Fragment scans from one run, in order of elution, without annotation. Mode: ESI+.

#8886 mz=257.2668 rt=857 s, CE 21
[142.8658,1],[195.0125,3],[196.0045,1],[204.0210,1],[257.2668,100]

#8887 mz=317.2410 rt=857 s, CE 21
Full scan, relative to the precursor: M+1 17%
[102.1276,100],[149.0335,12],[230.9274,12],[282.8235,11]

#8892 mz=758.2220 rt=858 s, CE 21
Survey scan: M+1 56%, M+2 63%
[84.0398,3],[149.0449,10],[184.0732,4],[221.0845,7],[225.0428,6],[239.0954,6],[241.0145,3],[281.0503,15],[281.2101,3],[285.0095,3],[299.0615,33],[330.3074,3],[341.0173,6],[355.0701,15],[359.0297,12],[415.0356,15],[429.0880,12],[480.5173,2],[492.8301,3],[503.1058,13],[758.2203,100]

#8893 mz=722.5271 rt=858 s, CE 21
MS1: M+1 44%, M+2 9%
[91.0407,2],[103.8700,2],[113.1119,2],[184.9381,2],[312.2336,2],[327.2034,2],[495.2637,12],[551.3277,23],[575.6493,3],[607.3912,28],[663.4526,29],[722.5275,100]

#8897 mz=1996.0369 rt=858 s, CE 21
[539.1166,89],[700.4725,95],[873.0974,88],[1436.9454,89],[1565.3340,97],[1626.8672,92],[1831.8481,100],[1931.2273,82]

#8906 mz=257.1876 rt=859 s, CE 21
[136.9250,1],[195.0126,3],[196.0052,1],[257.1875,100]

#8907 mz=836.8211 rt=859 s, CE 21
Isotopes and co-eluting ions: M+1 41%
[89.0905,85],[92.1115,90],[104.0392,86],[285.9594,97],[366.9630,88],[393.1889,92],[423.9625,100],[828.0510,96]

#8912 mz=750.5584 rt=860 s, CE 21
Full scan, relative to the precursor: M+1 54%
[88.1120,100],[750.5581,52]

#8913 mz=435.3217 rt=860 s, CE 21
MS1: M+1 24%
[57.4571,22],[74.8519,24],[75.0969,21],[101.7344,21],[116.3538,24],[126.8036,22],[162.2750,26],[167.7750,24],[357.6970,25],[435.3251,100]

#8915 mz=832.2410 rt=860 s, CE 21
[95.0855,7],[131.1092,5],[149.0449,8],[170.1909,10],[221.0840,17],[239.0939,8],[239.2369,7],[281.0511,13],[285.0093,6],[299.0613,11],[355.0699,54],[359.0287,7],[369.3510,18],[400.9843,7],[415.0358,7],[429.0896,7],[832.2403,100]

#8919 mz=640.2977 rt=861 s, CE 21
[72.0493,13],[102.1277,100],[103.1310,23],[476.1397,13],[625.0455,16]

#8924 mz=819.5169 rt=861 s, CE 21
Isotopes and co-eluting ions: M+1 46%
[96.9709,62],[156.1749,100],[241.8674,71],[260.7297,79],[260.7665,69],[593.6962,66]

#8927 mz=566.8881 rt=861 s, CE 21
[64.9774,54],[158.9642,100],[174.8301,37],[183.9233,37],[259.7458,37],[282.2789,68],[282.2986,60],[283.2820,95],[293.8423,41],[300.3087,64],[309.3258,56],[310.3102,84],[311.3134,77],[328.3384,47],[430.9141,77]

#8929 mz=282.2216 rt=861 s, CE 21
[52.0454,3],[52.0675,3],[60.0019,4],[60.9166,4],[92.8702,4],[202.0673,4],[207.0203,3],[252.9039,4],[282.2216,100]

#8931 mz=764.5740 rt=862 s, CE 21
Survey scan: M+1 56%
[102.1277,100],[764.5740,38]

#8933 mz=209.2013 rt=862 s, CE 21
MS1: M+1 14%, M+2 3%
[149.0232,4],[167.0336,1],[209.2011,100]

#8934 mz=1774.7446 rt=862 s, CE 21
[160.7410,52],[177.4761,41],[198.8831,47],[202.0665,100],[332.6006,52],[383.1516,51],[418.5542,55],[497.1018,57],[632.4135,56],[667.7072,54],[684.9278,51],[808.4758,52],[997.5335,49],[1023.7634,54]

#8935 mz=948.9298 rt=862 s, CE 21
[120.9977,28],[127.0234,25],[127.0672,28],[179.1414,28],[343.9799,30],[442.0011,29],[649.6460,59],[675.6660,100],[946.2387,37]

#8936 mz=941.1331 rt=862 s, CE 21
[136.1787,90],[268.3739,91],[330.6132,96],[344.6703,100],[382.3901,92]

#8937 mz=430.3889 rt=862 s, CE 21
[60.0809,10],[64.9775,11],[90.0914,4],[98.9842,5],[158.9640,100],[193.0254,4],[280.3054,4],[294.9382,6],[430.3888,9]

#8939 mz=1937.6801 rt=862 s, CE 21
[153.2598,47],[187.0594,54],[295.6272,53],[409.4232,54],[413.4312,50],[581.3096,53],[760.6813,64],[1089.6831,73],[1213.7333,100],[1461.0172,97],[1601.3708,56]

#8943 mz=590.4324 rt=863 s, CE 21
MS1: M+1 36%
[102.1278,100],[113.0510,21],[433.0026,19],[437.1989,18],[590.4299,38]

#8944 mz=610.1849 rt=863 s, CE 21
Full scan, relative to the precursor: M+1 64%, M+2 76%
[65.9315,9],[74.0967,10],[152.0855,10],[299.0610,13],[299.3065,12],[329.6942,10],[355.0700,84],[387.9478,11],[401.9943,8],[537.5368,11],[545.8759,9],[610.1821,100]

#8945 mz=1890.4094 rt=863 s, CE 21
[159.8865,90],[202.0147,72],[204.7179,96],[258.9744,95],[289.7533,82],[392.2830,73],[1243.1292,86],[1680.2950,100]

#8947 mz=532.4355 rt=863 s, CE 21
[124.8430,25],[142.1225,100],[209.1086,30],[355.7802,25],[517.7974,26]

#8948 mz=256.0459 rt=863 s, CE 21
[194.0093,61],[256.0460,100]

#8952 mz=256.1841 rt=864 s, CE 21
[88.0757,1],[125.1071,1],[194.0092,5],[256.1840,100]

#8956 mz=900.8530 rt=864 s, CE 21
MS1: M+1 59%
[150.0922,70],[165.8465,66],[177.1654,69],[198.9795,69],[255.2414,65],[358.2722,76],[411.9942,73],[489.6548,71],[877.6381,66],[896.5053,100]

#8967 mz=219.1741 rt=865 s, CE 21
[129.9459,2],[177.0910,3],[219.1742,100]

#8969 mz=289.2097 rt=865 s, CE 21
[58.0525,10],[88.1121,100],[106.9585,9],[163.9754,10]

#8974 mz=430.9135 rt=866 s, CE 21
[60.0808,10],[64.9775,11],[98.9843,6],[124.0439,3],[158.9641,100],[198.0488,3],[208.9532,4],[251.9702,4],[299.9366,3],[381.1137,3],[430.9161,15]

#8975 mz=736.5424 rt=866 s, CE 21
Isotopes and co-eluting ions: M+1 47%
[145.9335,2],[253.2071,3],[298.7835,3],[389.1989,3],[450.9857,2],[495.2683,4],[551.3275,11],[607.3907,13],[663.4548,15],[707.0572,3],[736.5435,100]

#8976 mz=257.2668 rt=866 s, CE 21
[80.9661,1],[100.8547,1],[115.8808,1],[122.8992,1],[130.8275,1],[195.0128,2],[196.0052,1],[257.2669,100]

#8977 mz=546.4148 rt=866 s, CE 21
[63.0018,31],[91.0141,32],[93.8731,37],[112.0034,29],[156.1383,100],[396.3173,36],[441.0482,34],[536.8552,33]

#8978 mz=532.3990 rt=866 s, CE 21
[60.9142,24],[93.0563,25],[123.9410,23],[142.1226,100],[163.8239,24],[231.7664,27],[277.7013,24],[326.3847,24],[332.1772,24]

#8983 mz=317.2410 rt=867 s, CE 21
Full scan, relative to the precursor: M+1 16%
[70.0902,8],[97.9371,8],[102.1277,100]

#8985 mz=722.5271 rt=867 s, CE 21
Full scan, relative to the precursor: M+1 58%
[75.9154,2],[223.2445,3],[249.2290,2],[383.8051,3],[441.3631,3],[495.2664,6],[551.3265,22],[607.3918,25],[663.4529,31],[665.0258,3],[696.1600,2],[722.5267,100]

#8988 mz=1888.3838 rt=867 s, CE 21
[167.0833,80],[235.0145,72],[460.2145,78],[623.1274,76],[735.2159,74],[1000.2573,83],[1126.6785,100],[1416.8207,76],[1605.7109,93]

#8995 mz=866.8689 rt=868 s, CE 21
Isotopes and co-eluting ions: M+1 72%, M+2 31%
[102.1277,100],[103.1404,4],[113.8398,4],[120.8911,4],[140.1094,4],[285.9165,4],[318.7753,4],[325.7976,5],[432.7032,5],[859.7437,9]

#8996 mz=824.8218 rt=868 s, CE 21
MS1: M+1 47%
[87.8614,86],[187.8327,91],[431.8099,89],[645.5682,100]

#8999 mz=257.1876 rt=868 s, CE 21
[78.9908,1],[195.0131,3],[196.0055,2],[257.1875,100]

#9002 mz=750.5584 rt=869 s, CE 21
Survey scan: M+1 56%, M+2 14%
[88.1120,100],[750.5581,57]

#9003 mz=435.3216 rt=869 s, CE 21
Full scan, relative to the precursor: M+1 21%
[75.9838,32],[99.0927,34],[148.0402,32],[180.1031,33],[293.3545,36],[309.9983,35],[370.0992,38],[435.3241,100]

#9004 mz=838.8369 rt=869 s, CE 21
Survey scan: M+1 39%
[125.9723,31],[133.8798,28],[158.9641,100],[304.0715,30],[402.0662,37],[430.9133,44],[444.9469,33],[637.0963,35],[643.6121,36]

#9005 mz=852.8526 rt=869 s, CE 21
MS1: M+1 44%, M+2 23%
[91.9324,85],[104.8788,97],[315.8342,98],[379.8750,90],[381.1546,86],[403.0634,100],[579.5312,87]

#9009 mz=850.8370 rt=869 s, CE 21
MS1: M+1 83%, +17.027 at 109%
[149.0997,60],[170.1534,78],[306.1988,67],[319.0102,57],[362.6514,64],[446.8793,62],[577.5167,100],[812.0607,68]

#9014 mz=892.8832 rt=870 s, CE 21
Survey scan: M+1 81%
[102.1277,100],[198.2361,3],[233.2178,3],[328.3714,4],[711.9167,3],[854.7564,3],[892.8900,8]

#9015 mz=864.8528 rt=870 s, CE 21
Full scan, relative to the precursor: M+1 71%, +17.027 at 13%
[94.0134,47],[102.1277,98],[110.8924,50],[184.1696,70],[271.7284,56],[527.4355,57],[546.2668,54],[864.8645,100]

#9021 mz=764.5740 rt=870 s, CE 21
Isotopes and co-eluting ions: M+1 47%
[102.1277,100],[764.5740,38]

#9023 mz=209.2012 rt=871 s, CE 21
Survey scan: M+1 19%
[149.0233,4],[167.0342,1],[209.2010,100]

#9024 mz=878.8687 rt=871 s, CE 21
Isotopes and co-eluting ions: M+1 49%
[108.4366,91],[108.7635,90],[111.5602,100],[138.3722,100],[188.3755,85],[601.0052,93]

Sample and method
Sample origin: Homo sapiens; human cytomegalovirus
MS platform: Thermo Orbitrap Exploris 240
Time: 72 hours post infection
Treatment: HCMV infection with vehicle (water)
Method: positive mode, reversed phase C18
Strain: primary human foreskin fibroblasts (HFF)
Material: cultured primary fibroblast cells
Sample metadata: dna synthesis inhibtor: H20 Time
Project: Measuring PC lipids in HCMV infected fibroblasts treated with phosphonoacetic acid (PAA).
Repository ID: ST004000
